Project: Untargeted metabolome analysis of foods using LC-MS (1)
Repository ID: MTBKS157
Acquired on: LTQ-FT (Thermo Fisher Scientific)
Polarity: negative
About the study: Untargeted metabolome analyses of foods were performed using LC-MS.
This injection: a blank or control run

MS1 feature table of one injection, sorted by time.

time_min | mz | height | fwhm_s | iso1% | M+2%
47.20 | 460.330 | 5.8e2 | 14 | - | -
47.20 | 502.178 | 5.5e2 | 9 | - | -
47.32 | 1348.938 | 6.3e2 | 22 | - | -
47.36 | 690.539 | 1.4e3 | 11 | - | -
47.36 | 613.814 | 1.2e3 | 36 | - | -
47.36 | 394.594 | 7.1e2 | 33 | - | -
47.36 | 424.943 | 6.0e2 | 14 | - | -
47.41 | 552.423 | 6.9e2 | 11 | - | -
47.41 | 424.951 | 6.0e2 | 14 | - | -
47.55 | 613.791 | 1.7e3 | 33 | - | -
47.55 | 552.413 | 1.0e3 | 31 | - | -
47.55 | 394.583 | 8.9e2 | 76 | - | -
47.55 | 424.934 | 8.6e2 | 11 | - | -
47.55 | 460.344 | 6.3e2 | 14 | - | -
47.55 | 502.195 | 5.5e2 | 29 | - | -
47.59 | 690.513 | 1.7e3 | 46 | - | -
47.59 | 789.153 | 1.2e3 | 20 | - | -
47.59 | 1380.988 | 8.7e2 | 58 | - | -
47.75 | 552.426 | 8.9e2 | 18 | - | -
47.79 | 789.171 | 1.0e3 | 18 | - | -
47.79 | 219.106 | 7.1e2 | 56 | - | -
47.93 | 394.574 | 6.5e2 | 30 | - | -
47.98 | 424.925 | 6.2e2 | 33 | - | -
48.05 | 789.108 | 1.2e3 | 23 | - | -
48.09 | 394.568 | 7.5e2 | 20 | - | -
48.09 | 1104.755 | 5.8e2 | 34 | - | -
48.13 | 690.467 | 1.5e3 | 9 | - | -
48.13 | 394.558 | 7.0e2 | 25 | - | -
48.13 | 424.909 | 6.4e2 | 27 | - | -
48.13 | 460.315 | 5.5e2 | 14 | - | -
48.17 | 1380.950 | 8.7e2 | 25 | - | -
48.17 | 460.327 | 6.5e2 | 20 | - | -
48.17 | 920.640 | 6.5e2 | 55 | - | -
48.21 | 789.125 | 1.2e3 | 35 | - | -
48.21 | 552.391 | 9.9e2 | 30 | - | -
48.21 | 394.563 | 8.4e2 | 38 | - | -
48.21 | 424.914 | 7.6e2 | 53 | - | -
48.26 | 690.491 | 1.6e3 | 38 | - | -
48.26 | 552.399 | 1.0e3 | 10 | - | -
48.29 | 406.902 | 5.9e2 | 93 | - | -
48.33 | 613.792 | 1.5e3 | 13 | - | -
48.33 | 552.414 | 1.0e3 | 10 | - | -
48.33 | 394.584 | 7.5e2 | 10 | - | -
48.33 | 424.936 | 6.6e2 | 15 | - | -
48.38 | 690.507 | 1.5e3 | 20 | - | -
48.38 | 789.150 | 1.1e3 | 23 | - | -
48.51 | 613.764 | 1.2e3 | 28 | - | -
48.54 | 424.920 | 8.0e2 | 18 | - | -
48.54 | 460.330 | 5.5e2 | 30 | - | -
48.54 | 406.902 | 5.2e2 | 23 | - | -
48.59 | 690.484 | 1.4e3 | 24 | - | -
48.59 | 613.772 | 1.4e3 | 20 | - | -
48.59 | 1380.930 | 8.8e2 | 53 | - | -
48.59 | 502.175 | 5.3e2 | 18 | - | -
48.63 | 1104.765 | 6.1e2 | 13 | - | -
48.68 | 424.907 | 7.8e2 | 15 | - | -
48.68 | 789.092 | 6.3e2 | 18 | - | -
48.68 | 1104.735 | 5.9e2 | 10 | - | -
48.72 | 394.571 | 7.9e2 | 13 | - | -
48.80 | 502.199 | 5.9e2 | 11 | - | -
48.89 | 690.527 | 1.5e3 | 19 | - | -
48.94 | 1381.004 | 9.2e2 | 23 | - | -
48.98 | 613.802 | 1.4e3 | 19 | - | -
48.98 | 552.423 | 8.8e2 | 19 | - | -
48.98 | 460.352 | 5.2e2 | 11 | - | -
49.02 | 690.516 | 1.6e3 | 37 | - | -
49.07 | 219.106 | 1.9e3 | 41 | 10 | -
49.07 | 613.770 | 1.4e3 | 11 | - | -
49.07 | 424.921 | 7.6e2 | 13 | - | -
49.15 | 424.925 | 7.2e2 | 26 | - | -
49.15 | 502.186 | 5.7e2 | 18 | - | -
49.19 | 789.158 | 1.2e3 | 41 | - | -
49.19 | 460.344 | 7.1e2 | 61 | - | -
49.28 | 613.802 | 1.5e3 | 20 | - | -
49.28 | 552.423 | 1.0e3 | 15 | - | -
49.37 | 690.504 | 1.6e3 | 17 | - | -
49.37 | 613.783 | 1.6e3 | 17 | - | -
49.37 | 789.143 | 1.2e3 | 28 | - | -
49.37 | 552.405 | 1.2e3 | 15 | - | -
49.37 | 1380.974 | 9.1e2 | 14 | - | -
49.37 | 920.662 | 7.1e2 | 29 | - | -
49.41 | 394.581 | 8.8e2 | 29 | - | -
49.45 | 613.772 | 1.4e3 | 12 | - | -
49.45 | 690.491 | 1.3e3 | 19 | - | -
49.45 | 394.572 | 5.8e2 | 14 | - | -
49.50 | 552.392 | 1.2e3 | 14 | - | -
49.50 | 502.178 | 6.3e2 | 44 | - | -
49.50 | 460.327 | 5.4e2 | 12 | - | -
49.64 | 424.946 | 5.1e2 | 9 | - | -
49.68 | 613.792 | 1.8e3 | 14 | - | -
49.68 | 552.413 | 1.3e3 | 45 | - | -
49.68 | 789.157 | 1.3e3 | 14 | - | -
49.68 | 424.935 | 1.1e3 | 41 | - | -
49.68 | 394.584 | 1.1e3 | 24 | - | -
49.68 | 502.194 | 7.5e2 | 58 | - | -
49.76 | 613.782 | 1.7e3 | 12 | - | -
49.76 | 552.405 | 1.2e3 | 10 | - | -
49.76 | 394.576 | 8.4e2 | 17 | - | -
49.76 | 502.186 | 6.5e2 | 17 | - | -
49.81 | 690.490 | 1.2e3 | 10 | - | -
49.85 | 424.941 | 7.8e2 | 13 | - | -
49.93 | 690.516 | 1.7e3 | 32 | - | -
50.04 | 1381.024 | 8.7e2 | 31 | - | -
50.04 | 424.946 | 8.2e2 | 36 | - | -
50.04 | 460.355 | 6.1e2 | 28 | - | -
50.07 | 613.803 | 1.7e3 | 23 | - | -
50.07 | 789.158 | 1.2e3 | 38 | - | -
50.07 | 552.424 | 1.1e3 | 23 | - | -
50.07 | 394.589 | 9.0e2 | 30 | - | -
50.07 | 920.695 | 7.0e2 | 16 | - | -
50.07 | 502.204 | 6.5e2 | 10 | - | -
50.11 | 690.528 | 1.6e3 | 31 | - | -
50.11 | 789.173 | 1.2e3 | 20 | - | -
50.11 | 1348.939 | 6.6e2 | 165 | - | -
50.19 | 789.140 | 1.1e3 | 9 | - | -
50.19 | 613.771 | 7.9e2 | 7 | - | -
50.23 | 516.977 | 1.4e3 | 255 | - | -
50.23 | 690.500 | 1.3e3 | 11 | - | -
50.23 | 613.780 | 1.3e3 | 11 | - | -
50.23 | 394.574 | 6.9e2 | 17 | - | -
50.23 | 502.188 | 5.4e2 | 20 | - | -
50.23 | 460.340 | 5.3e2 | 36 | - | -
50.26 | 613.792 | 1.5e3 | 17 | - | -
50.26 | 552.413 | 9.3e2 | 40 | - | -
50.26 | 1104.807 | 7.5e2 | 42 | - | -
50.26 | 920.676 | 6.9e2 | 12 | - | -
50.26 | 424.935 | 6.9e2 | 17 | - | -
50.26 | 502.194 | 5.2e2 | 29 | - | -
50.40 | 394.596 | 8.8e2 | 36 | - | -
50.40 | 460.358 | 5.7e2 | 32 | - | -
50.57 | 613.811 | 1.7e3 | 48 | - | -
50.57 | 690.535 | 1.6e3 | 71 | - | -
50.57 | 552.432 | 1.2e3 | 35 | - | -
50.68 | 552.420 | 9.3e2 | 9 | - | -
50.72 | 424.941 | 8.4e2 | 15 | - | -
50.72 | 394.592 | 8.3e2 | 35 | - | -
50.86 | 690.564 | 1.4e3 | 14 | - | -
50.86 | 613.832 | 1.3e3 | 31 | - | -
50.86 | 613.842 | 1.1e3 | 20 | - | -
50.86 | 277.148 | 1.1e3 | 25 | - | -
50.86 | 424.963 | 8.2e2 | 17 | - | -
50.86 | 552.458 | 7.3e2 | 28 | - | -
50.86 | 394.609 | 7.1e2 | 20 | - | -
50.86 | 502.227 | 5.2e2 | 20 | - | -
50.94 | 690.574 | 8.4e2 | 23 | - | -
51.06 | 613.819 | 1.7e3 | 33 | - | -
51.10 | 690.545 | 1.9e3 | 23 | - | -
51.10 | 552.439 | 1.1e3 | 23 | - | -
51.10 | 394.601 | 8.8e2 | 25 | - | -
51.24 | 394.584 | 7.0e2 | 26 | - | -
51.28 | 275.132 | 8.4e2 | 33 | - | -
51.33 | 613.808 | 1.8e3 | 10 | - | -
51.33 | 789.177 | 1.3e3 | 8 | - | -
51.33 | 424.947 | 9.4e2 | 11 | - | -
51.37 | 394.585 | 9.6e2 | 28 | - | -
51.37 | 1380.985 | 9.1e2 | 22 | - | -
51.37 | 920.674 | 8.5e2 | 27 | - | -
51.37 | 424.940 | 8.5e2 | 12 | - | -
51.41 | 460.340 | 7.6e2 | 17 | - | -
51.41 | 502.194 | 5.9e2 | 22 | - | -
51.45 | 690.507 | 1.7e3 | 19 | - | -
51.45 | 613.783 | 1.6e3 | 20 | - | -
51.45 | 789.145 | 1.3e3 | 19 | - | -
51.45 | 424.932 | 9.1e2 | 30 | - | -
51.45 | 552.403 | 9.1e2 | 25 | - | -
51.45 | 394.579 | 8.7e2 | 22 | - | -
51.51 | 613.791 | 1.6e3 | 36 | - | -
51.51 | 552.410 | 1.2e3 | 33 | - | -
51.51 | 789.160 | 1.2e3 | 29 | - | -
51.57 | 302.985 | 5.3e2 | 20 | - | -
51.65 | 613.801 | 1.6e3 | 22 | - | -
51.65 | 394.589 | 8.9e2 | 17 | - | -
51.65 | 424.940 | 8.0e2 | 25 | - | -
51.65 | 460.352 | 5.2e2 | 27 | - | -
51.69 | 552.424 | 1.3e3 | 22 | - | -
51.69 | 394.593 | 1.1e3 | 12 | - | -
51.74 | 613.808 | 1.9e3 | 30 | - | -
51.74 | 1104.836 | 6.2e2 | 27 | - | -
51.77 | 552.434 | 1.0e3 | 19 | - | -
51.77 | 920.702 | 8.0e2 | 25 | - | -
51.77 | 479.853 | 6.6e2 | 416 | - | -
51.77 | 481.781 | 5.5e2 | 1469 | - | -
51.77 | 482.427 | 5.2e2 | 26 | - | -
51.88 | 789.188 | 1.1e3 | 19 | - | -
51.88 | 502.222 | 5.3e2 | 19 | - | -
51.93 | 613.820 | 1.4e3 | 16 | - | -
51.93 | 394.602 | 6.4e2 | 14 | - | -
51.98 | 613.793 | 9.8e2 | 18 | - | -
52.06 | 690.534 | 1.7e3 | 30 | - | -
52.06 | 789.173 | 1.4e3 | 55 | - | -
52.06 | 424.946 | 8.9e2 | 16 | - | -
52.06 | 460.358 | 7.2e2 | 38 | - | -
52.06 | 502.207 | 5.7e2 | 16 | - | -
52.10 | 261.153 | 5.9e2 | 104 | - | -
52.15 | 406.902 | 8.4e2 | 185 | - | -
52.25 | 613.816 | 1.3e3 | 18 | - | -
52.25 | 690.540 | 1.3e3 | 15 | - | -
52.25 | 789.186 | 9.6e2 | 11 | - | -
52.25 | 424.952 | 8.1e2 | 14 | - | -
52.25 | 394.597 | 7.8e2 | 38 | - | -
